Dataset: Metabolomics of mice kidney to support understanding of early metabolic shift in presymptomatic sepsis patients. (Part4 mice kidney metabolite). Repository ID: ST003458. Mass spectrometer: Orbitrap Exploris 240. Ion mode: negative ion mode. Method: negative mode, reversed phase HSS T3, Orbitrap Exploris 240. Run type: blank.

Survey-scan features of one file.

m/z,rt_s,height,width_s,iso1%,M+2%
300.920,867,6.0e4,26,-,-
355.158,867,4.8e4,18,-,-
591.120,867,4.0e4,3,-,-
503.156,867,3.4e4,11,-,-
290.890,867,2.8e4,6,-,-
306.925,867,2.5e4,9,-,-
149.004,868,4.1e4,7,-,-
445.239,868,3.9e4,12,-,-
195.855,868,3.4e4,46,-,-
182.902,868,3.4e4,14,-,-
520.911,868,3.3e4,30,-,-
135.905,868,2.9e4,18,-,-
444.106,868,9.5e4,14,-,-
487.170,868,6.4e4,15,-,-
124.891,868,3.5e4,17,-,-
442.152,868,2.8e4,7,-,-
517.779,868,2.8e4,4,-,-
633.167,869,5.8e4,11,-,-
84.991,869,2.8e4,3,-,-
160.893,869,2.4e4,4,-,-
512.830,869,2.4e4,4,-,-
223.901,870,1.1e5,20,-,-
297.925,870,4.1e4,48,-,-
349.867,870,4.1e4,6,-,-
305.870,870,3.6e4,18,-,-
738.768,870,3.1e4,5,-,-
191.937,870,2.9e4,6,-,-
525.771,870,2.7e4,4,-,-
138.899,870,2.6e4,5,-,-
455.138,871,4.0e4,8,-,-
522.776,871,3.2e4,5,-,-
294.880,872,3.7e4,4,-,-
134.875,872,3.0e4,12,-,-
494.815,872,2.4e4,9,-,-
610.810,872,4.8e4,18,-,-
176.949,872,3.8e4,14,-,-
340.203,872,3.7e4,9,-,-
278.890,872,3.5e4,39,-,-
197.808,873,3.5e4,9,-,-
673.742,873,3.5e4,16,-,-
672.780,873,2.9e4,9,-,-
404.954,873,2.7e4,9,-,-
350.858,874,1.3e5,3,-,-
235.827,874,1.2e5,3,-,-
561.865,874,1.1e5,4,-,-
230.869,874,8.4e4,5,-,-
550.799,874,7.7e4,3,-,-
175.962,874,6.1e4,24,-,-
678.795,874,6.1e4,25,-,-
583.810,874,4.8e4,5,-,-
223.951,874,4.7e4,36,-,-
215.934,874,4.6e4,13,-,-
218.952,874,3.3e4,5,-,-
210.916,874,3.1e4,15,-,-
187.936,874,2.7e4,7,-,-
233.890,874,3.2e4,17,-,-
181.908,874,3.0e4,11,-,-
244.884,874,2.9e4,6,-,-
99.962,875,3.3e4,7,-,-
101.981,875,2.4e4,16,-,-
463.891,876,3.5e4,7,-,-
89.941,876,4.4e4,13,-,-
115.957,876,4.3e4,33,-,-
158.901,876,4.0e4,7,-,-
298.857,876,2.6e4,5,-,-
497.813,876,2.6e4,5,-,-
437.813,876,2.5e4,7,-,-
451.808,877,3.8e4,16,-,-
624.707,877,3.5e4,23,-,-
147.935,877,3.4e4,24,-,-
669.749,877,3.3e4,24,-,-
157.863,877,3.2e4,9,-,-
474.780,877,3.2e4,7,-,-
178.961,877,3.1e4,5,-,-
464.803,877,3.1e4,9,-,-
355.849,877,2.7e4,5,-,-
186.934,878,3.2e4,13,-,-
159.887,878,3.0e4,10,-,-
239.870,878,2.7e4,4,-,-
519.777,878,2.7e4,9,-,-
349.903,878,4.0e4,22,-,-
191.932,878,3.4e4,22,-,-
754.740,878,2.6e4,7,-,-
657.749,879,3.8e4,17,-,-
231.871,879,3.8e4,12,-,-
227.901,879,3.7e4,26,-,-
327.831,879,3.5e4,17,-,-
289.895,879,3.2e4,15,-,-
224.909,879,2.6e4,11,-,-
209.919,879,3.9e4,5,-,-
274.960,879,3.3e4,11,-,-
512.830,879,2.8e4,6,-,-
594.837,880,3.9e4,45,-,-
278.890,880,3.4e4,18,-,-
294.880,880,2.9e4,7,-,-
579.814,880,2.9e4,7,-,-
149.004,881,3.2e4,15,-,-
266.919,881,3.1e4,6,-,-
602.765,881,2.4e4,8,-,-
462.878,881,7.8e4,20,-,-
